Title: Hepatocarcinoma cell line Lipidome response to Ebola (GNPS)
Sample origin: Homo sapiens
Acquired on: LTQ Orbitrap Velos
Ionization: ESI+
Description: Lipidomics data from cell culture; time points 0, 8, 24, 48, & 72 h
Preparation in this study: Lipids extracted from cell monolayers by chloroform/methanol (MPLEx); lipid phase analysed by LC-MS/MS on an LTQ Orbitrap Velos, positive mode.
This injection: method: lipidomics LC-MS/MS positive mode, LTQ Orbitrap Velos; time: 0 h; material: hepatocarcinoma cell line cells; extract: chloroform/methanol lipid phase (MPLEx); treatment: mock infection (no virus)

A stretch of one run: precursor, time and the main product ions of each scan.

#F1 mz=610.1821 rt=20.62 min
vs (over 70%): 355.0703 | s (30 to 70%): 221.0845 | m (10 to 30%): 149.0450 239.0952 281.0514 285.0099 299.0620 400.9850 415.0372 | w (up to 10%): 147.0658 167.0555 225.0431 266.9992 326.9662 344.9771 418.9955 489.0562

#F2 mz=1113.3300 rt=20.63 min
vs (over 70%): 782.7143 | s (30 to 70%): 820.6761 1053.5776 1077.3064 | m (10 to 30%): 307.1611 440.9343 447.1583 451.3259 468.9978 504.3551 654.2812 760.7625 774.5957 783.6358 785.6907 800.6760 816.9511 830.7175 832.5829 851.6902 916.8452 | w (up to 10%): 603.5713

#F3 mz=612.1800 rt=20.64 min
vs (over 70%): 355.0701 357.0676 | s (30 to 70%): 221.0844 285.0098 356.0705 | m (10 to 30%): 149.0448 222.0847 223.0805 239.0949 266.9993 281.0511 282.0519 283.0482 286.0101 287.0066 299.0620 301.0591 401.9848 402.9824 417.0352 | w (up to 10%): 300.0621 400.9832

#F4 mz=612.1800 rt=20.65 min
vs (over 70%): 355.1208 356.1310 357.1013 | w (up to 10%): 221.1310 222.1095 223.1105 281.0951 282.0486 283.0626 371.1000 372.1457 373.1260 578.1926 579.1320 594.2457 595.3002

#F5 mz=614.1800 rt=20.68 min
vs (over 70%): 357.0676 | s (30 to 70%): 356.0705 358.0677 359.0652 | m (10 to 30%): 149.0448 151.0417 221.0843 222.0847 223.0809 283.0482 285.0094 286.0099 287.0067 301.0592 355.0702 402.9818 403.9817 404.9799 | w (up to 10%): 239.0948 268.9966 281.0515 418.0351

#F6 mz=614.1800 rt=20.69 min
vs (over 70%): 357.1268 | s (30 to 70%): 356.1691 358.1027 359.1012 | m (10 to 30%): 355.1546 | w (up to 10%): 221.1551 222.1146 223.1879 281.1107 283.1866 284.1426 373.1524 374.2396 580.2932 581.2545 596.2086 597.2612

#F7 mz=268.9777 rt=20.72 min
vs (over 70%): 268.9792 | w (up to 10%): 129.1044 166.8016 174.1572 229.9717 265.0180

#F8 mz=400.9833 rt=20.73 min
vs (over 70%): 321.3261 322.2969 | s (30 to 70%): 293.2393 383.2573 386.0932 | m (10 to 30%): 294.1842 295.2367 296.2107 298.9216 300.2292 323.3345 339.2297 341.3092 | w (up to 10%): 271.2488 312.3829 340.3598 345.7285 359.3533 365.2140 382.2160 384.1382 385.2993

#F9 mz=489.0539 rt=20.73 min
vs (over 70%): 400.9844 | s (30 to 70%): 418.9949 | m (10 to 30%): 149.0444 | w (up to 10%): 147.0647 150.0613 150.8209 150.8413 166.9181 167.0565 190.2184 236.7716 250.8918 259.8380 298.7120 317.9295 450.4782

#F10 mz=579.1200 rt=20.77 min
vs (over 70%): 221.1685 357.1435 | s (30 to 70%): 223.1129 283.0335 301.2127 355.2816 417.1690 491.1353 560.7444 561.5185 | m (10 to 30%): 222.1914 238.2231 240.1301 281.1474 299.1336 332.3275 353.3887 356.1668 415.8333 490.2157 519.3657 544.4462

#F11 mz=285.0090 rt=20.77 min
vs (over 70%): 267.2491 | s (30 to 70%): 266.2883 269.0629 | m (10 to 30%): 81.1015 139.0071 155.1960 183.2079 225.1889 239.2323 241.1648 | w (up to 10%): 89.1271 101.0988 113.0653 154.0239 164.9532 171.0927 179.1955 181.0792 187.2194 197.1769 227.1431 249.9019

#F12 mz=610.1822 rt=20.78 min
vs (over 70%): 355.0700 | m (10 to 30%): 149.0448 221.0843 239.0950 281.0511 285.0096 299.0617 400.9844 | w (up to 10%): 147.0656 167.0552 225.0431 266.9990 326.9653 344.9769 415.0369 418.9951 489.0551

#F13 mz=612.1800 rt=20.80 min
vs (over 70%): 355.0701 357.0675 | s (30 to 70%): 221.0842 356.0703 | m (10 to 30%): 149.0448 222.0847 223.0808 239.0952 281.0508 283.0487 285.0096 286.0098 287.0065 299.0617 301.0591 402.9825 417.0348 | w (up to 10%): 240.0959 266.9995 282.0511 300.0610 401.9841

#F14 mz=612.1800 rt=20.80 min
vs (over 70%): 357.1312 | s (30 to 70%): 355.1415 356.1537 | w (up to 10%): 221.1418 223.0898 281.1604 283.1718 373.2935 579.3069 595.2766

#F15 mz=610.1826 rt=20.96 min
vs (over 70%): 355.0705 | s (30 to 70%): 221.0846 285.0099 | m (10 to 30%): 149.0450 239.0952 266.9993 281.0515 299.0621 400.9850 415.0376 | w (up to 10%): 147.0658 167.0558 225.0434 326.9660 344.9768 418.9956

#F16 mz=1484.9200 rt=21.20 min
vs (over 70%): 944.6160 1175.5394 1241.3169 1467.2186 | s (30 to 70%): 583.4048 645.5097 851.8298 1149.9741 1202.0643 1286.6174 1352.7214 1364.1252 1405.0437 1441.2585 1442.0720 1466.4453 | m (10 to 30%): 444.4489 485.2640 1452.7352

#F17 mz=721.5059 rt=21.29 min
vs (over 70%): 663.6476 | s (30 to 70%): 580.6152 591.3704 661.6537 703.6474 705.6630 | m (10 to 30%): 184.1208 283.3428 447.3822 463.4205 464.4797 479.1524 574.6323 578.8594 596.7473 597.7125 607.5393 647.5269 659.8117 662.5857 702.9206 704.5629

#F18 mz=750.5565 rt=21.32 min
vs (over 70%): 184.0623 | s (30 to 70%): 625.5999 626.5945 651.6436 | m (10 to 30%): 185.1310 652.6065 663.5283 | w (up to 10%): 186.1919 364.3645 387.3162 649.6821 650.5745 706.9329 731.5677 732.6609 733.6508

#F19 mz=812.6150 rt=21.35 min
vs (over 70%): 184.0697 812.6221 | m (10 to 30%): 528.3041 627.6367 | w (up to 10%): 185.0446 463.3008 508.3480 529.3338 752.6667 753.7064 769.5693

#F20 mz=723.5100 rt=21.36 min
vs (over 70%): 663.3736 664.5210 705.5688 | s (30 to 70%): 599.6653 625.6957 706.5805 | m (10 to 30%): 309.3560 598.5588 607.5777 608.4432 704.8060 | w (up to 10%): 379.1817 466.3730 467.3488 479.2657 519.3333 535.4905 551.4329 577.5825 579.4797 593.5993 661.5192

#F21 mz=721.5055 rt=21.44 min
vs (over 70%): 184.1571 | s (30 to 70%): 283.3520 580.7411 591.4113 596.7999 661.5775 | m (10 to 30%): 185.0741 186.1707 403.0685 461.5154 464.2609 477.3145 507.3770 524.5113 531.2843 563.4749 574.8226 575.7233 579.6413 597.7355 663.5583 702.6672

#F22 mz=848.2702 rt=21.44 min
vs (over 70%): 355.0703 | s (30 to 70%): 184.0735 285.0099 341.0179 359.0287 | m (10 to 30%): 146.9820 149.0446 223.0634 225.0432 266.9987 281.0514 299.0615 664.5367 | w (up to 10%): 147.0645 207.0313 221.0837 344.9756 371.0993 415.0382 429.0899 663.5284 665.5378

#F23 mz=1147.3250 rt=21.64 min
vs (over 70%): 1112.1682 | s (30 to 70%): 355.1374 430.2022 | m (10 to 30%): 356.1054 1112.7960 | w (up to 10%): 251.0650 281.9974 325.2362 341.0688 342.0891 415.1828 429.1442 445.1353 447.2391 504.1373 577.5598 593.7225 652.0467 805.2045 891.5182 1110.5249 1128.6747

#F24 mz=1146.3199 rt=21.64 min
vs (over 70%): 1111.2054 | s (30 to 70%): 355.0446 429.2574 | m (10 to 30%): 281.0571 341.9089 371.1376 577.3461 | w (up to 10%): 267.0880 269.0549 285.0247 296.9109 325.1928 341.0183 428.2029 445.0557 502.1249 503.2971 651.0917 653.7623 797.7812 1095.2255 1128.1627

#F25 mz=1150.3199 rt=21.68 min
vs (over 70%): 1115.4771 | s (30 to 70%): 431.0883 1114.4088 | m (10 to 30%): 356.1279 372.0117 418.2746 429.0692 504.1112 631.5354 674.4117 730.4531 837.1902 866.5505 877.1215 880.2532 904.6970 999.7736 1097.3983 1107.8436 1112.6273 1132.8016 | w (up to 10%): 355.0273

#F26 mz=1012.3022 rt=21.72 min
vs (over 70%): 429.1427 504.2560 964.2795 | s (30 to 70%): 281.0825 355.1166 356.2399 430.2242 503.2900 978.5876 | m (10 to 30%): 282.1469 299.0742 341.1830 359.2408 371.1995 372.1663 445.3321 928.6917 953.7935 977.8774 | w (up to 10%): 325.1489 502.4355 726.2681

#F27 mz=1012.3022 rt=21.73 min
vs (over 70%): 429.1376 503.1222 | s (30 to 70%): 355.0120 963.4482 | m (10 to 30%): 281.0540 341.0142 371.1523 445.0430 962.7349 977.3107 | w (up to 10%): 266.9866 285.1121 299.0965 325.0781 359.1271 415.1232 519.2573 725.2279 834.5999 953.8853 954.6146 996.2030

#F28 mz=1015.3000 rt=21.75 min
vs (over 70%): 966.3690 | s (30 to 70%): 356.1165 429.0966 430.0825 431.1564 503.1346 504.3282 506.1509 965.2527 980.2752 | m (10 to 30%): 266.9846 281.0526 299.0644 340.9770 355.0997 357.1716 432.2809 505.2730 834.8175 955.1760 996.9342 997.7723

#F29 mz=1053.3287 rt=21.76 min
vs (over 70%): 1036.8481 | s (30 to 70%): 996.0092 1010.6801 1018.7527 1035.9868 | m (10 to 30%): 430.1331 492.4981 573.3364 633.5328 667.4452 741.8927 745.6274 806.6182 849.7335 892.1797 935.0993 965.0250 966.3319 969.6843 982.0369 991.6924 1016.9096

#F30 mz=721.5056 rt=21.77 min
vs (over 70%): 184.0500 | m (10 to 30%): 185.0453 661.6129 703.6193 | w (up to 10%): 461.3920 464.3358 477.3123 491.3160 505.3748 533.4416 574.5905 575.5268 580.6786 591.4103 607.2806 623.6043 633.5388 647.6157 660.6594 663.4297 686.5761 704.6019

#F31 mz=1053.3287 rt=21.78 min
vs (over 70%): 965.1294 1035.3781 | s (30 to 70%): 629.8237 932.8436 968.6841 992.8833 993.8688 995.2200 1036.2325 | m (10 to 30%): 529.6517 535.4012 630.7934 631.7584 666.6502 704.8311 747.4300 834.6733 863.8068 895.0933 967.7044 1016.9699 1017.6329

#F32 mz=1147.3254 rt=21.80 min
vs (over 70%): 1066.9219 1104.8894 1113.2655 1130.6216 | s (30 to 70%): 431.0810 689.5048 729.9614 813.7794 864.5291 891.8452 951.6887 971.9774 974.2023 984.2756 985.7960 987.1016 1006.5208 1060.7538 1062.7043 1069.2844 1088.8329 1110.5273

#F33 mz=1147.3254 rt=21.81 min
vs (over 70%): 1087.8981 | s (30 to 70%): 447.3983 669.5741 793.7078 818.4605 820.5322 834.8950 835.8120 837.3260 847.4923 860.8556 871.6431 879.4559 902.7952 917.1881 1062.5823 1101.3003 1109.5481 1112.1140 1129.1741 1130.1843 1130.8513

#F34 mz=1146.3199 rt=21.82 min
vs (over 70%): 832.8403 834.5232 838.6286 859.6461 1058.2107 1087.0549 1111.1979 1128.7952 | s (30 to 70%): 433.4037 458.3353 704.3068 749.7075 815.5812 873.7803 985.0265 1028.6464 1059.1968 1085.8030 1101.8586 1102.9592 1104.1559 1128.0165

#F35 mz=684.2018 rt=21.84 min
vs (over 70%): 341.0180 355.0705 359.0288 | s (30 to 70%): 149.0450 221.0846 225.0432 429.0888 | m (10 to 30%): 239.0952 281.0514 285.0099 299.0621 400.9850 | w (up to 10%): 147.0658 167.0556 207.0326 223.0639 266.9992 295.1033 324.9867 415.0367 418.9956 475.0036

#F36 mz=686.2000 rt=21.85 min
vs (over 70%): 221.0844 341.0177 343.0157 359.0285 361.0260 | s (30 to 70%): 149.0448 225.0432 285.0097 342.0182 355.0702 356.0705 357.0678 360.0291 431.0874 | m (10 to 30%): 222.0848 223.0793 239.0950 281.0512 299.0622 402.9827 429.0883 430.0900

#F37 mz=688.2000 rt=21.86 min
vs (over 70%): 431.1636 432.1267 | s (30 to 70%): 430.2232 433.1187 | m (10 to 30%): 343.0653 356.1747 357.1296 358.0939 429.1637 | w (up to 10%): 221.1225 223.1966 341.0860 342.0864 344.0667 345.0730 355.1285 359.1205 361.0321 447.3230

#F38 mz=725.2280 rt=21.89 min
vs (over 70%): 681.7401 707.9019 | s (30 to 70%): 666.6214 706.8785 | m (10 to 30%): 325.2481 381.3269 391.1495 409.4094 454.4115 455.4166 551.4189 579.7363 592.6449 595.5830 600.5026 601.6541 626.7079 628.6252 639.6779 665.6534 682.6785 685.3557

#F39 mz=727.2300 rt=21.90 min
vs (over 70%): 597.4990 709.6718 | s (30 to 70%): 363.3137 367.4133 392.4638 428.5212 639.6296 667.6400 668.6044 714.5812 | m (10 to 30%): 165.0677 264.2549 409.2100 420.0208 467.3560 497.5369 539.2834 555.4304 609.5452 616.3354 683.8353 710.8583

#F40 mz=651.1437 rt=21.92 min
vs (over 70%): 355.0615 632.6110 633.6176 | s (30 to 70%): 429.0119 489.1518 563.0786 590.9359 593.4362 | m (10 to 30%): 221.2127 239.2055 295.1113 320.7994 423.2905 451.2502 477.6603 521.3624 535.4191 577.3511 591.5867 594.5577 607.3197 615.5541

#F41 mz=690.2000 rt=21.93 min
vs (over 70%): 343.0159 344.0154 345.0140 359.0642 361.0265 362.0270 363.0235 | s (30 to 70%): 149.0449 151.0417 221.0847 223.0805 227.0397 287.0063 342.0183 346.0142 357.0682 358.0681 364.0250 433.0854 | m (10 to 30%): 222.0854 225.0436 360.0331

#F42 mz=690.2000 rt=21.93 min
vs (over 70%): 433.1405 | s (30 to 70%): 431.1377 432.1174 434.1216 435.1549 | m (10 to 30%): 345.1560 357.1079 358.1071 359.1669 430.1676 | w (up to 10%): 223.2180 342.0951 343.0273 344.0396 346.1727 355.1541 356.2012 360.0583 361.1020 362.0491 429.2181 673.0271

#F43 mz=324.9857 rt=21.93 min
vs (over 70%): 307.1472 | s (30 to 70%): 265.1856 | m (10 to 30%): 195.0706 237.2052 251.1764 279.3035 289.2776 | w (up to 10%): 121.1336 139.1793 149.1926 169.1189 179.1113 181.2293 209.1839 211.1905 241.2729 245.2549 263.3068 266.3187 271.2074 307.7787 310.0248

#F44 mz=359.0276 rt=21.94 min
vs (over 70%): 341.2135 | s (30 to 70%): 271.1245 | m (10 to 30%): 109.0757 113.0632 177.1607 197.1585 213.2211 231.1267 269.0498 272.1318 277.2918 285.2272 288.1427 289.3513 296.2120 299.1783 323.1963 342.1188 349.6791 | w (up to 10%): 281.1836 303.1864 316.8010

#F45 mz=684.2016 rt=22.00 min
vs (over 70%): 341.0177 355.0702 359.0286 | s (30 to 70%): 149.0449 221.0844 225.0431 429.0885 | m (10 to 30%): 239.0950 281.0513 285.0097 299.0620 400.9847 | w (up to 10%): 147.0657 167.0555 207.0324 223.0635 266.9991 295.1030 415.0371 418.9961 475.0036 489.0544

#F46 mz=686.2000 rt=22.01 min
vs (over 70%): 221.0841 341.0179 343.0153 357.0675 359.0284 361.0260 | s (30 to 70%): 149.0448 225.0430 342.0179 355.0701 356.0697 360.0288 431.0865 | m (10 to 30%): 222.0855 223.0780 227.0401 239.0950 281.0519 285.0096 301.0586 402.9817 429.0886

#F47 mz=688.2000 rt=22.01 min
vs (over 70%): 343.0155 361.0255 | s (30 to 70%): 149.0448 221.0840 341.0184 344.0157 345.0132 357.0674 359.0342 360.0291 362.0272 363.0230 431.0865 | m (10 to 30%): 222.0848 223.0800 225.0435 227.0394 287.0074 342.0178 356.0703 358.0681 433.0829

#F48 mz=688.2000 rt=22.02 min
vs (over 70%): 431.0812 433.1035 | s (30 to 70%): 432.1249 | m (10 to 30%): 343.0182 357.1690 359.1289 429.1108 430.1310 | w (up to 10%): 222.0253 223.1524 341.0329 342.1940 344.0826 345.1265 355.1364 356.1578 358.1200 359.9728 361.1406 447.1549 654.4307 670.5080

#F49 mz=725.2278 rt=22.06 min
vs (over 70%): 146.9818 | m (10 to 30%): 579.5327 601.5175 | w (up to 10%): 104.8621 120.9657 123.0412 225.9182 228.2623 268.1910 271.7411 311.2928 383.9867 398.3211 405.7297 446.3404 453.0720 578.9794

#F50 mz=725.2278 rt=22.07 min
vs (over 70%): 601.6171 | m (10 to 30%): 579.7355 681.5696 707.6801 | w (up to 10%): 311.2948 423.3918 468.4458 469.3845 481.3283 551.7177 595.4889 600.6033 626.8210 627.6985 639.5621 640.6570 649.6194 664.6536 665.6519 666.7627 682.6030 706.6744

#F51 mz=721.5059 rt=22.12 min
vs (over 70%): 661.5786 703.7074 | s (30 to 70%): 184.1891 465.4800 479.3965 574.7288 580.6741 591.5063 663.5635 685.4014 | m (10 to 30%): 405.1469 437.4449 464.5177 493.3022 533.3119 551.6414 575.5169 607.5199 633.5302 647.5976 675.7392 702.6180

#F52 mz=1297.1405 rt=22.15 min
vs (over 70%): 1263.1711 | m (10 to 30%): 1175.1870 1249.2141 | w (up to 10%): 1087.0796 1161.1777 1174.3971 1191.1429 1264.2656 1265.2223 1281.2184

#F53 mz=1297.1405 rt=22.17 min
vs (over 70%): 1262.0908 | m (10 to 30%): 1174.2075 1248.1836 | w (up to 10%): 1086.1830 1160.1829 1173.1637 1189.9181 1247.5001 1260.6685 1263.3091 1264.1235 1280.2128

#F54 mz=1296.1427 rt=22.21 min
vs (over 70%): 1261.1538 | s (30 to 70%): 1247.2322 | m (10 to 30%): 1173.2229 | w (up to 10%): 1085.1533 1099.3663 1159.1099 1189.1337 1206.1674 1262.3123 1263.3064 1279.0281

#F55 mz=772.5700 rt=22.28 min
vs (over 70%): 184.0736 631.5580 | s (30 to 70%): 341.3043 342.3079 | m (10 to 30%): 118.1045 418.1711 564.8016 612.5864 656.9879 | w (up to 10%): 184.0535 202.0406 382.1108 606.2727

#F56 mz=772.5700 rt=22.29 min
vs (over 70%): 631.6125 | m (10 to 30%): 629.6293 630.6662

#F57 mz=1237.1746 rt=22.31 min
vs (over 70%): 1189.3512 1203.2705 | s (30 to 70%): 1101.2769 1115.3037 | m (10 to 30%): 1100.5872 1205.2657 | w (up to 10%): 818.7377 879.2224 967.2375 1013.1643 1026.2269 1027.3085 1114.5187 1131.2954 1179.0835 1188.3492 1204.1072 1208.7231 1220.0983 1221.2145 1222.0159

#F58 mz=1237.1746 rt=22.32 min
vs (over 70%): 1188.1721 | s (30 to 70%): 1100.2791 1202.2574 | m (10 to 30%): 1026.3428 1099.2306 1114.2727 1204.4100 1220.2894 | w (up to 10%): 804.1788 892.5715 938.1584 952.2141 1012.1423 1025.2607 1113.5051 1116.3584 1130.3673 1147.3179 1203.6165

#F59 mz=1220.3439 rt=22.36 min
vs (over 70%): 1186.1719 | s (30 to 70%): 355.1337 429.0754 | m (10 to 30%): 281.0857 299.1148 341.0572 356.2327 370.7700 430.0583 445.2155 446.2734 504.3721 1070.3997 1184.6521 | w (up to 10%): 342.0115 503.2252 802.8685 1137.0219 1170.2736 1183.7920 1186.9912 1203.8661

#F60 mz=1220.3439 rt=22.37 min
vs (over 70%): 429.0732 1185.3151 | s (30 to 70%): 355.0479 503.1795 | m (10 to 30%): 281.1162 1184.2175 1201.7773 | w (up to 10%): 251.0484 265.0117 266.9838 298.8048 341.1456 359.1040 429.8416 445.2777 521.2125 675.3621 681.8573 846.5526 894.0295 1116.6031 1162.0408

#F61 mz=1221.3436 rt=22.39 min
vs (over 70%): 1188.4866 | s (30 to 70%): 429.1203 430.1613 431.1841 448.1682 1187.0687 1187.8636 | m (10 to 30%): 281.0522 282.0165 286.1946 326.0005 354.9906 355.8387 356.9349 372.1946 445.7978 446.4050 503.0665 505.2629 914.0329 950.2446 | w (up to 10%): 284.9886

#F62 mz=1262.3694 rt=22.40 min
vs (over 70%): 1174.3899 1244.1893 | s (30 to 70%): 1012.2885 1025.4288 1173.3392 | m (10 to 30%): 631.4957 849.6898 886.9568 1033.9739 1100.3065 1113.0631 1177.9259 1199.1550 1207.9911 1245.1331 | w (up to 10%): 536.2939 809.0236 1003.9979 1039.2362 1053.6971 1204.3495

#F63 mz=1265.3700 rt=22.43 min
vs (over 70%): 1177.0956 | s (30 to 70%): 630.7841 915.7208 1051.1639 1072.1763 1137.8854 1206.0641 1207.7987 1246.8639 1249.2316 | m (10 to 30%): 609.3131 685.7179 860.6687 931.7167 968.8882 980.6728 999.2109 1020.4963 1086.8181 1103.1906 1203.0150 1222.9869
